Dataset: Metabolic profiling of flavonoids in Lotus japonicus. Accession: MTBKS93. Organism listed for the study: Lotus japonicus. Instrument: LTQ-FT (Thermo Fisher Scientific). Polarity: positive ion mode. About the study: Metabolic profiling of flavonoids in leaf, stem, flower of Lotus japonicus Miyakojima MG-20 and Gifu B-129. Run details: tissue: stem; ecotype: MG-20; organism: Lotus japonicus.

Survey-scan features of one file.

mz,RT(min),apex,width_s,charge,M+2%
997.9157,35.65,1.6e4,45,-,-
645.1792,35.65,9.6e3,13,-,-
681.2128,35.65,6.9e3,11,-,-
561.8644,35.65,5.8e3,42,2,-
681.2770,35.70,2.4e4,13,-,-
379.1001,35.70,2.3e4,10,-,-
526.2186,35.70,8.4e3,51,-,-
605.1866,35.70,7.6e3,23,-,-
675.1890,35.70,7.1e3,10,-,-
367.5647,35.70,5.0e3,47,-,-
1164.0672,35.74,2.4e4,28,-,-
1163.2331,35.74,2.3e4,55,2,-
376.0327,35.74,2.2e4,30,-,-
585.2292,35.74,1.5e4,11,-,-
405.4594,35.74,1.2e4,61,-,-
998.0571,35.74,1.0e4,25,-,-
1124.6128,35.79,1.6e4,81,-,-
246.1217,35.79,1.4e4,14,-,-
1395.8774,35.79,9.7e3,40,-,-
821.9081,35.79,8.5e3,145,-,-
379.0387,35.83,2.5e4,237,-,-
374.5575,35.83,2.3e4,936,-,-
971.4098,35.83,2.3e4,11,-,-
457.2000,35.83,1.7e4,11,-,-
804.2692,35.83,1.7e4,11,-,-
280.9196,35.83,1.2e4,268,-,-
812.4212,35.83,8.8e3,75,-,-
321.1064,35.88,2.2e4,18,-,-
764.2774,35.88,2.1e4,14,-,-
573.1950,35.88,1.7e4,12,-,-
272.1910,35.88,9.3e3,18,-,-
281.1708,35.88,8.0e3,102,-,-
207.1591,35.88,7.8e3,71,-,-
849.2438,35.92,2.2e4,18,-,-
378.0304,35.92,2.2e4,20,-,-
1118.6809,35.92,1.7e4,51,-,-
1396.2797,35.92,1.0e4,36,-,-
570.8278,35.92,9.1e3,35,-,-
203.0954,35.92,7.0e3,78,-,-
343.0903,35.97,1.8e4,13,-,-
405.7099,35.97,7.8e3,46,-,-
236.1840,35.97,7.5e3,121,-,-
413.6310,35.97,7.3e3,13,-,-
203.0926,35.97,5.9e3,94,-,-
563.3378,35.97,4.4e3,30,-,-
857.2731,36.03,1.6e4,18,-,-
821.4060,36.03,1.2e4,63,-,-
594.1823,36.09,1.2e4,25,-,-
250.2095,36.09,1.2e4,27,-,-
1103.6624,36.09,1.0e4,86,-,-
1127.3361,36.09,9.5e3,15,-,-
559.3547,36.09,8.1e3,47,-,-
223.5321,36.09,6.3e3,25,-,-
224.7347,36.09,5.9e3,98,-,-
1124.5340,36.09,5.9e3,48,-,-
252.0866,36.15,2.1e4,16,-,-
405.2081,36.15,1.7e4,56,-,-
550.8409,36.15,1.4e4,112,1,-
405.4634,36.15,7.0e3,42,-,-
1146.7545,36.22,2.6e4,56,-,-
519.2414,36.22,1.8e4,28,-,-
249.2040,36.22,1.5e4,46,-,-
629.1486,36.22,1.3e4,27,-,-
305.1426,36.22,9.8e3,171,-,-
1148.7603,36.22,7.7e3,50,-,-
609.2593,36.22,7.5e3,49,-,-
304.6409,36.28,2.3e4,107,2,-
272.1911,36.28,8.3e3,21,-,-
367.2298,36.28,7.5e3,326,3,-
559.8553,36.28,4.8e3,46,-,-
367.5723,36.28,4.3e3,31,-,-
374.8918,36.35,1.5e4,352,-,-
246.1219,36.35,1.4e4,16,-,-
246.1231,36.35,1.4e4,16,-,-
589.1919,36.35,1.3e4,16,-,-
248.5999,36.35,1.1e4,12,-,-
497.1915,36.39,1.6e4,16,-,-
374.8967,36.39,1.4e4,113,-,-
308.0007,36.39,7.8e3,31,-,-
627.3224,36.39,7.6e3,14,-,-
294.2640,36.44,2.6e4,27,-,-
377.0416,36.44,2.1e4,24,-,-
804.2928,36.44,1.1e4,16,-,-
405.7050,36.44,4.1e3,43,-,-
681.1666,36.49,2.3e4,16,-,-
297.0969,36.49,1.4e4,10,-,-
563.3452,36.61,8.2e3,117,-,-
375.2341,36.61,6.8e3,38,-,-
374.5653,36.64,2.5e4,1124,-,-
1123.8023,36.64,7.9e3,24,-,-
375.2258,36.64,6.1e3,130,-,-
294.2640,36.68,2.2e4,17,-,-
216.5559,36.68,1.7e4,14,-,-
579.1311,36.68,1.6e4,11,1,-
1195.2910,36.68,1.2e4,14,-,-
370.6026,36.68,1.2e4,24,-,-
859.9101,36.68,1.0e4,18,-,-
290.0933,36.68,8.9e3,11,-,-
579.2122,36.68,8.7e3,14,-,-
300.5740,36.68,5.2e3,20,-,-
362.6152,36.72,2.7e4,14,2,-
1211.2538,36.72,2.4e4,18,-,-
362.6116,36.72,1.5e4,11,2,-
1325.3783,36.72,1.5e4,11,-,-
216.5576,36.72,1.4e4,16,-,-
715.1440,36.72,1.3e4,20,-,-
889.1767,36.72,1.3e4,14,-,-
588.4063,36.72,9.2e3,14,-,-
443.8647,36.72,9.1e3,14,-,-
1176.7621,36.72,8.5e3,11,-,-
1179.2362,36.72,8.1e3,11,-,-
393.1043,36.72,7.0e3,14,-,-
1101.6279,36.72,6.4e3,132,1,-
1123.6069,36.76,2.5e4,369,1,30
216.5569,36.76,1.6e4,11,-,-
289.5914,36.76,1.5e4,20,-,-
887.2000,36.76,1.1e4,18,2,-
393.1113,36.76,7.4e3,11,-,-
579.1147,36.76,7.3e3,11,-,-
579.2169,36.76,7.0e3,16,-,-
589.6506,36.79,1.5e4,18,2,-
393.1069,36.79,8.1e3,11,-,-
443.6076,36.79,4.1e3,16,-,-
1123.7411,36.83,1.8e4,105,1,-
250.2095,36.83,1.2e4,22,-,-
818.9149,36.83,9.8e3,40,-,-
1099.4977,36.83,9.1e3,20,-,-
859.4068,36.83,8.8e3,14,-,-
393.1406,36.83,7.4e3,12,-,-
375.6190,36.83,5.2e3,12,-,-
203.0930,36.83,4.3e3,33,-,-
619.2027,36.87,1.3e4,14,-,-
345.1447,36.87,1.1e4,12,-,-
375.6252,36.87,1.1e4,9,-,-
300.5770,36.87,8.8e3,20,-,-
569.0856,36.87,8.8e3,18,-,-
704.1506,36.87,7.4e3,12,-,-
203.0952,36.87,5.1e3,29,-,-
367.2376,36.87,4.8e3,14,-,-
1124.8035,36.87,4.3e3,17,-,-
580.2118,36.87,3.3e3,22,-,-
294.2639,36.91,2.2e4,15,-,-
1127.6913,36.91,2.2e4,317,-,-
378.0304,36.91,2.1e4,24,-,-
985.4439,36.91,1.0e4,12,-,-
391.2845,36.91,9.4e3,128,-,-
551.3431,36.91,8.2e3,130,-,-
647.2313,36.95,1.9e4,10,-,-
360.6182,36.95,6.4e3,10,-,-
607.2392,36.99,2.0e4,12,-,-
642.2761,36.99,1.6e4,13,-,-
581.1512,37.08,1.4e4,20,-,-
559.3623,37.08,9.5e3,58,-,-
810.8789,37.08,7.0e3,45,-,-
1120.6869,37.08,6.1e3,49,-,-
551.8553,37.12,1.6e4,33,-,-
550.8414,37.12,1.1e4,48,-,-
578.1514,37.18,1.8e4,14,-,-
405.4589,37.18,1.5e4,106,-,-
267.2359,37.18,9.3e3,15,-,-
609.2583,37.25,5.7e3,69,-,-
695.2932,37.31,2.3e4,16,-,-
378.0451,37.31,5.4e3,40,-,-
609.3026,37.31,4.4e3,35,-,-
721.2056,37.37,2.3e4,16,-,-
1125.6120,37.37,1.1e4,22,-,-
224.7348,37.37,7.3e3,215,-,-
1087.6810,37.37,6.6e3,25,-,-
270.1370,37.37,5.5e3,20,-,-
673.7645,37.37,4.5e3,11,-,-
562.3659,37.37,4.2e3,30,-,-
380.6098,37.41,2.6e4,14,2,-
240.4137,37.41,2.5e4,16,3,-
252.0913,37.41,2.5e4,16,3,-
1116.3324,37.41,2.3e4,20,1,-
240.4122,37.41,2.1e4,16,3,-
252.0895,37.41,2.1e4,16,3,-
378.6339,37.41,2.0e4,16,2,-
749.7149,37.41,1.8e4,11,-,-
240.4106,37.41,1.7e4,16,3,-
361.1159,37.41,1.5e4,19,2,-
1128.3347,37.41,1.1e4,22,-,-
224.1857,37.41,9.5e3,80,-,-
253.7425,37.41,9.2e3,16,-,-
252.4238,37.41,8.3e3,11,-,-
294.5966,37.41,8.1e3,14,-,-
1124.7835,37.41,6.2e3,42,-,-
354.1757,37.45,2.4e4,10,-,-
777.1913,37.45,2.4e4,16,-,-
381.1150,37.45,2.0e4,16,-,-
400.6074,37.45,1.8e4,16,2,-
550.8413,37.45,1.5e4,364,2,-
761.1939,37.45,1.0e4,13,-,-
253.7404,37.45,9.4e3,11,-,-
559.1711,37.45,8.8e3,14,-,-
382.0295,37.45,6.2e3,40,-,-
721.2741,37.45,5.3e3,16,1,-
250.2094,37.49,9.5e3,67,-,-
224.1856,37.49,9.4e3,50,-,-
360.6263,37.49,4.9e3,16,-,-
